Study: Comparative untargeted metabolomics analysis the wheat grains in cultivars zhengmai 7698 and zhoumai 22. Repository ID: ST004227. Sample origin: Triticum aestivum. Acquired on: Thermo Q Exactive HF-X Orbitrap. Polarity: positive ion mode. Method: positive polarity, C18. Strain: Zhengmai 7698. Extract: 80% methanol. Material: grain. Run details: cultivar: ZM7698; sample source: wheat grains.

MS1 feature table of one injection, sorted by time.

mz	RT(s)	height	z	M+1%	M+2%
437.3387	433	8.7e6	1	29	-
306.2789	433	5.9e6	-	-	-
393.2613	433	4.9e6	1	29	-
272.2582	434	2.2e7	1	20	-
183.1356	434	8.9e6	-	-	-
241.1773	434	8.3e6	1	15	-
257.1511	435	1.6e7	1	17	-
345.2745	435	6.8e6	1	17	-
367.2452	435	6.2e6	1	21	-
389.2659	436	1.0e7	1	23	-
574.3112	436	4.5e6	1	29	-
552.3292	436	3.5e6	-	-	-
444.3833	436	7.8e6	1	34	-
558.3163	436	4.6e6	-	-	-
350.2662	437	3.9e6	1	23	-
220.1672	437	8.7e6	1	14	-
198.1853	437	7.0e6	-	-	-
362.2662	437	5.1e6	1	21	-
271.1667	438	2.2e7	1	17	-
288.1933	438	4.6e6	-	-	-
338.3025	438	4.0e6	-	-	-
350.2091	439	4.1e6	-	-	-
258.2791	439	3.6e6	-	-	-
298.2739	440	8.8e6	1	19	-
208.1672	440	1.8e7	1	13	-
278.2477	440	1.5e7	1	22	-
289.1750	440	8.2e6	1	14	-
352.0903	440	5.8e6	-	-	-
265.1773	440	5.5e6	-	-	-
261.2212	440	4.5e6	-	-	-
245.1747	440	4.5e6	-	-	-
295.1879	440	3.9e6	-	-	-
511.3031	440	3.7e6	-	-	-
246.1464	441	1.2e7	1	14	-
395.2767	441	5.6e6	1	23	-
332.2194	442	5.8e6	1	19	-
329.3160	442	3.4e6	-	-	-
365.2773	442	2.1e7	1	21	-
240.2321	442	9.5e6	1	16	-
343.2953	442	8.4e6	1	27	-
136.0042	444	4.9e6	-	-	-
227.1155	444	4.8e6	-	-	-
503.0863	444	3.9e6	1	37	25
332.3156	444	6.1e6	1	17	-
339.2505	444	5.3e6	1	18	-
274.1776	444	4.7e6	-	-	-
452.3578	444	3.7e6	-	-	-
479.2971	445	5.1e6	1	30	-
221.1519	445	3.3e6	-	-	-
272.2946	446	9.5e6	1	19	-
351.2513	446	3.7e6	-	-	-
289.1747	448	8.1e6	1	15	-
429.3725	448	6.1e6	1	34	-
291.2292	448	5.3e6	-	-	-
451.3543	449	1.0e7	-	-	-
409.2559	449	5.1e6	1	28	-
338.3026	449	9.1e6	1	21	-
191.0855	450	1.1e7	1	16	-
277.1198	450	8.3e6	1	18	-
262.1777	450	7.0e6	1	17	-
301.1246	450	4.0e6	-	-	-
353.2678	450	3.8e6	-	-	-
289.1537	450	2.4e7	1	14	-
315.1929	450	1.7e7	1	21	-
371.2190	450	4.4e6	-	-	-
391.2451	451	2.5e7	1	22	-
407.1824	451	3.9e6	-	-	-
858.5178	452	8.8e6	-	-	-
248.1621	452	8.7e6	1	17	-
336.2301	452	6.6e6	-	-	-
904.4992	452	3.3e6	-	-	-
181.0495	452	2.5e7	1	10	-
279.1589	452	2.4e7	1	16	-
383.2037	452	2.0e7	1	21	-
579.2924	452	8.7e6	1	37	-
263.2368	452	7.2e6	1	20	-
382.2262	452	4.9e6	1	23	-
121.0285	452	4.6e6	-	-	-
762.5036	452	4.6e6	1	47	-
301.1611	452	3.5e6	-	-	-
395.1375	452	3.5e6	-	-	-
363.1113	452	3.3e6	-	-	-
277.2160	453	2.5e7	1	18	-
339.1905	453	1.2e7	1	23	-
150.0154	453	4.7e6	-	-	-
298.2739	453	3.4e6	-	-	-
332.3157	453	2.2e7	1	19	-
859.5269	453	5.5e6	-	-	-
487.0916	453	4.3e6	1	38	-
486.3632	454	3.4e6	-	-	-
292.2245	454	1.9e7	1	16	-
534.3163	454	1.8e7	1	25	-
512.3343	454	1.6e7	1	26	-
319.2247	455	1.2e7	1	26	-
167.0227	455	9.1e6	-	-	-
310.2351	455	9.0e6	1	18	-
368.4247	455	4.5e6	-	-	-
234.1465	455	4.2e6	-	-	-
485.3598	456	1.1e7	-	-	-
272.2946	456	7.5e6	1	22	-
419.1825	456	6.8e6	1	26	-
446.3152	457	3.3e6	-	-	-
328.2841	457	3.3e6	-	-	-
282.2790	457	2.3e7	1	20	-
425.3410	457	4.5e6	-	-	-
270.1827	457	4.0e6	-	-	-
285.2423	458	5.0e6	1	19	-
220.1308	459	1.5e7	1	13	-
447.3229	459	1.4e7	1	32	-
339.2504	459	9.5e6	1	24	-
453.3336	459	7.6e6	-	-	-
367.2453	459	6.1e6	-	-	-
363.2504	459	5.9e6	1	23	-
497.3237	459	3.7e6	1	35	-
399.7694	460	6.1e6	-	-	-
380.2106	460	1.0e7	1	20	-
352.2246	460	5.0e6	1	20	-
281.2951	460	4.5e6	1	24	-
266.2089	461	6.4e6	-	-	-
576.5064	461	4.3e6	-	-	-
234.1828	462	2.1e7	1	12	-
212.2009	462	1.7e7	1	14	-
309.2036	462	5.2e6	1	19	-
281.1905	462	4.2e6	-	-	-
873.4777	462	3.3e6	-	-	-
857.5142	462	1.8e7	-	-	-
223.0636	462	1.6e7	-	-	-
297.0823	462	1.4e7	-	-	-
313.0772	462	9.3e6	1	21	14
195.0868	462	6.1e6	-	-	-
427.0679	462	4.8e6	1	33	-
217.1563	462	4.7e6	-	-	-
554.5139	462	4.5e6	1	38	-
389.1112	462	4.1e6	-	-	-
239.0586	462	3.5e6	-	-	-
879.4966	463	1.1e7	1	53	-
297.0459	463	6.7e6	1	21	-
318.2573	463	4.9e6	-	-	-
334.2141	463	2.2e7	-	-	-
261.2212	463	1.5e7	-	-	-
318.2177	463	4.5e6	-	-	-
243.2107	463	3.6e6	-	-	-
400.2709	463	3.4e6	-	-	-
599.5029	464	5.4e6	1	47	-
298.2738	464	4.2e6	1	25	-
398.7615	464	4.0e6	-	-	-
103.0069	464	6.9e6	-	-	-
903.4963	464	5.9e6	-	-	-
318.2223	464	4.9e6	-	-	-
345.2401	464	4.4e6	1	21	-
377.7603	464	3.6e6	-	-	-
347.2556	464	3.5e6	-	-	-
881.5136	465	1.2e7	1	50	-
563.0894	465	6.0e6	1	48	32
764.5191	465	4.4e6	-	-	-
322.2622	465	4.1e6	-	-	-
351.0903	466	2.4e7	-	-	-
284.1532	466	5.2e6	-	-	-
336.2304	466	4.3e6	-	-	-
353.0865	466	4.2e6	-	-	-
316.1794	466	1.1e7	1	13	-
791.5269	467	6.6e6	1	48	-
339.1905	467	1.4e7	1	22	-
206.1152	467	1.4e7	1	10	-
365.1998	467	3.7e6	-	-	-
369.2609	468	1.7e7	1	22	-
352.3184	469	4.4e6	1	21	-
351.2505	469	4.3e6	-	-	-
315.1929	469	1.9e7	1	23	-
365.2677	470	5.2e6	1	26	-
387.2502	470	3.9e6	-	-	-
335.2189	471	1.8e7	1	16	-
284.3310	471	5.2e6	-	-	-
274.1412	471	3.3e6	-	-	-
322.2715	472	2.3e7	1	19	-
393.2607	472	2.3e7	1	24	-
301.2136	472	4.0e6	-	-	-
409.1935	472	3.9e6	-	-	-
349.2047	473	7.9e6	1	20	-
346.3314	473	5.0e6	-	-	-
367.2154	473	4.2e6	-	-	-
427.3569	473	8.5e6	-	-	-
346.2715	474	6.3e6	1	20	-
405.2609	474	7.8e6	1	23	-
277.2161	475	1.4e7	1	20	-
359.2555	475	5.2e6	-	-	-
629.4019	475	4.3e6	1	35	-
379.1134	476	7.8e6	1	17	-
369.1616	476	5.6e6	-	-	-
659.3828	476	3.9e6	1	41	-
138.0549	476	3.6e6	-	-	-
403.2323	477	9.8e6	1	25	-
256.2998	477	5.4e6	-	-	-
447.1009	477	4.4e6	-	-	-
330.3000	477	1.1e7	1	21	-
441.1882	477	3.7e6	-	-	-
449.3387	479	1.8e7	-	-	-
181.0383	479	1.7e7	-	-	-
299.3055	479	3.9e6	-	-	-
321.2873	479	3.6e6	-	-	-
315.1907	479	8.1e6	1	18	-
121.0173	479	4.5e6	-	-	-
613.3864	479	4.2e6	-	-	-
249.1825	480	1.4e7	1	17	-
334.2349	481	5.1e6	1	19	-
359.1741	481	3.3e6	-	-	-
699.3556	482	1.9e7	1	37	10
450.3421	482	5.9e6	-	-	-
157.0834	482	3.4e6	-	-	-
301.2137	483	5.3e6	1	20	-
465.3911	483	5.3e6	1	34	-
153.0048	483	3.7e6	-	-	-
437.3024	484	7.7e6	1	30	-
397.2928	484	7.4e6	-	-	-
197.0784	484	6.2e6	-	-	-
322.2715	484	2.3e7	1	20	-
258.2791	484	1.0e7	1	21	-
300.2895	484	7.6e6	1	21	-
762.9841	484	6.0e6	-	-	-
185.1148	484	5.7e6	-	-	-
272.1984	484	5.5e6	1	22	-
214.2165	484	4.8e6	-	-	-
873.5141	484	3.6e6	-	-	-
335.2190	485	1.4e7	1	12	-
367.2452	485	4.2e6	-	-	-
361.2346	486	2.2e7	1	22	-
537.3383	486	7.2e6	1	32	-
581.3653	486	3.6e6	1	31	-
343.2225	486	3.3e6	-	-	-
449.2870	487	2.2e7	1	28	-
493.3129	487	1.3e7	1	29	-
183.0628	487	9.1e6	-	-	-
396.4562	487	6.7e6	1	29	-
165.0608	487	4.7e6	-	-	-
771.4074	489	5.8e6	1	53	-
309.2399	489	5.1e6	1	21	-
343.2143	489	4.0e6	-	-	-
237.2213	489	3.5e6	-	-	-
255.2318	489	5.3e6	-	-	-
655.4906	489	4.0e6	-	-	-
537.3555	490	1.6e7	1	37	-
293.2086	490	1.4e7	1	17	-
307.2607	490	4.3e6	-	-	-
477.3339	490	4.0e6	1	31	-
325.1623	491	1.2e7	1	17	-
135.0326	491	8.9e6	-	-	-
583.3601	491	4.4e6	1	33	-
280.2634	492	1.4e7	1	20	-
298.2739	492	1.3e7	1	23	-
353.2679	492	4.8e6	-	-	-
315.1928	492	1.3e7	1	22	-
336.2300	492	7.1e6	-	-	-
358.1639	492	3.7e6	2	47	-
322.2715	493	1.7e7	1	21	-
214.2165	493	1.6e7	1	14	-
236.1985	493	1.0e7	1	15	-
267.1930	493	4.9e6	-	-	-
397.2927	495	9.5e6	1	25	-
364.2818	495	1.8e7	1	21	-
288.9218	495	1.5e7	-	-	-
276.2321	496	1.2e7	1	20	-
453.3664	496	3.6e6	-	-	-
220.9345	497	1.1e7	-	-	-
625.3190	497	8.7e6	1	34	-
215.1254	497	4.2e6	-	-	-
367.2605	497	3.9e6	-	-	-
452.3621	498	9.6e6	-	-	-
337.2047	499	2.0e7	1	21	-
341.2062	499	1.4e7	1	19	-
279.2317	499	1.2e7	1	19	-
263.2369	499	1.2e7	1	23	-
299.2579	499	7.5e6	1	19	-
297.2423	499	6.5e6	1	18	-
394.3289	499	4.6e6	1	30	-
281.2474	499	2.6e7	1	20	-
369.2311	499	8.4e6	1	22	-
411.2092	499	6.0e6	1	28	-
675.5165	499	5.7e6	1	46	-
308.2946	499	4.9e6	-	-	-
479.1967	499	4.8e6	1	24	-
245.2263	499	4.4e6	-	-	-
405.1920	499	3.7e6	-	-	-
367.2152	499	3.4e6	-	-	-
537.3031	500	2.2e7	1	31	-
437.3025	500	6.8e6	1	30	-
309.3262	500	3.4e6	-	-	-
493.4224	501	5.8e6	1	33	-
355.1522	502	1.5e7	1	14	-
789.3872	503	1.2e7	-	-	-
431.3881	503	5.5e6	-	-	-
479.3133	503	3.9e6	1	36	-
366.2611	503	5.7e6	-	-	-
314.2087	504	5.1e6	1	25	-
518.3239	505	2.0e7	1	30	5
790.3907	505	4.8e6	-	-	-
278.6391	505	3.6e6	-	-	-
756.5530	506	2.1e7	-	-	-
293.2085	506	1.4e7	1	19	-
165.0911	506	5.9e6	-	-	-
597.4870	506	5.1e6	-	-	-
371.1011	506	1.4e7	1	29	18
223.0637	506	1.1e7	-	-	-
297.0824	506	9.4e6	-	-	-
313.0772	506	8.2e6	1	21	13
297.0460	506	6.1e6	1	19	-
195.0869	506	3.8e6	-	-	-
498.2589	507	2.3e7	1	27	-
675.4224	507	8.0e6	1	45	-
627.3347	507	7.8e6	1	42	-
467.3132	507	6.8e6	1	31	-
520.2409	507	6.4e6	1	26	-
445.1198	507	6.2e6	1	40	25
357.1468	507	4.1e6	-	-	-
542.2487	507	4.1e6	1	28	-
463.1303	507	3.8e6	1	40	-
501.0870	507	3.6e6	1	36	34
476.2770	508	1.8e7	1	34	7
133.0345	508	1.7e7	-	-	-
395.3670	508	1.3e7	1	29	-
380.3498	508	6.1e6	1	22	-
637.1082	508	4.4e6	1	42	32
133.0024	508	4.4e6	-	-	-
313.2734	508	3.7e6	-	-	-
465.2979	509	4.7e6	1	29	-
463.2818	509	4.5e6	1	36	-
443.3154	509	4.1e6	-	-	-
336.1844	509	9.1e6	1	21	-
365.1933	509	4.2e6	-	-	-
359.1718	510	1.8e7	2	37	-
395.2555	510	7.8e6	1	25	-
217.1951	510	7.1e6	1	20	-
263.2368	510	6.7e6	1	20	-
769.3584	510	6.1e6	1	41	-
439.3183	510	5.6e6	1	29	-
763.3411	510	5.2e6	1	36	-
373.2733	510	4.5e6	-	-	-
245.2263	510	3.5e6	-	-	-
235.2056	510	1.4e7	1	22	-
757.5564	510	1.0e7	-	-	-
295.2242	510	7.8e6	1	21	-
337.2734	510	7.1e6	1	25	-
355.2839	510	5.8e6	1	20	-
353.2680	510	5.6e6	1	28	-
480.3075	510	5.3e6	1	25	-
277.1377	510	3.4e6	-	-	-
760.4883	511	2.1e7	1	46	17
502.2900	511	7.2e6	1	28	-
312.3622	511	4.6e6	-	-	-
779.5384	512	1.1e7	-	-	-
303.1841	512	1.0e7	1	16	-
323.2554	512	7.7e6	-	-	-
374.3625	512	6.5e6	1	27	-
465.2817	512	5.7e6	1	30	-
783.4763	512	3.9e6	-	-	-
333.2397	513	1.3e7	1	21	-
585.3756	513	5.4e6	1	39	-
331.2241	513	4.1e6	-	-	-
304.2622	514	4.8e6	-	-	-
317.2084	515	8.4e6	1	23	-
399.1784	516	1.2e7	1	20	-
284.3310	516	1.0e7	1	20	-
396.0622	516	5.8e6	-	-	-
387.0958	516	5.5e6	1	36	-
355.0696	516	8.1e6	1	29	20
782.4727	516	7.9e6	-	-	-
294.2418	516	5.0e6	-	-	-
848.5367	516	3.8e6	1	49	-
397.0588	516	3.6e6	-	-	-
846.5215	517	3.4e6	-	-	-
465.3335	518	2.4e7	1	34	-
468.3079	518	2.4e7	1	24	-
344.2556	518	2.3e7	1	26	-
352.2452	518	5.7e6	-	-	-
424.4871	518	3.9e6	-	-	-
595.3808	518	3.7e6	1	36	-
778.5349	519	2.3e7	-	-	-
780.5501	519	2.3e7	1	49	-
316.2244	519	1.7e7	1	20	-
278.6389	519	1.7e7	2	29	-
104.1072	519	5.2e6	-	-	-
322.2734	519	4.7e6	-	-	-
608.2930	519	1.6e7	1	28	-
481.2320	519	1.5e7	1	35	-
507.2715	519	9.2e6	1	30	-
602.2761	519	7.4e6	1	32	-
553.2978	519	4.7e6	-	-	-
351.1828	519	4.1e6	2	67	-
507.3283	519	3.9e6	1	34	-
463.3019	519	3.8e6	-	-	-
551.3542	519	3.8e6	1	33	-
419.2761	519	3.6e6	-	-	-
624.2578	519	3.5e6	-	-	-
785.3226	520	8.6e6	1	32	-
570.3199	520	4.4e6	1	34	-
807.3047	520	3.6e6	1	44	-
551.2354	520	3.5e6	-	-	-
221.5699	520	3.3e6	-	-	-
263.2367	520	2.5e7	1	22	-
769.3581	520	1.9e7	1	42	11
355.2837	520	1.8e7	1	22	-
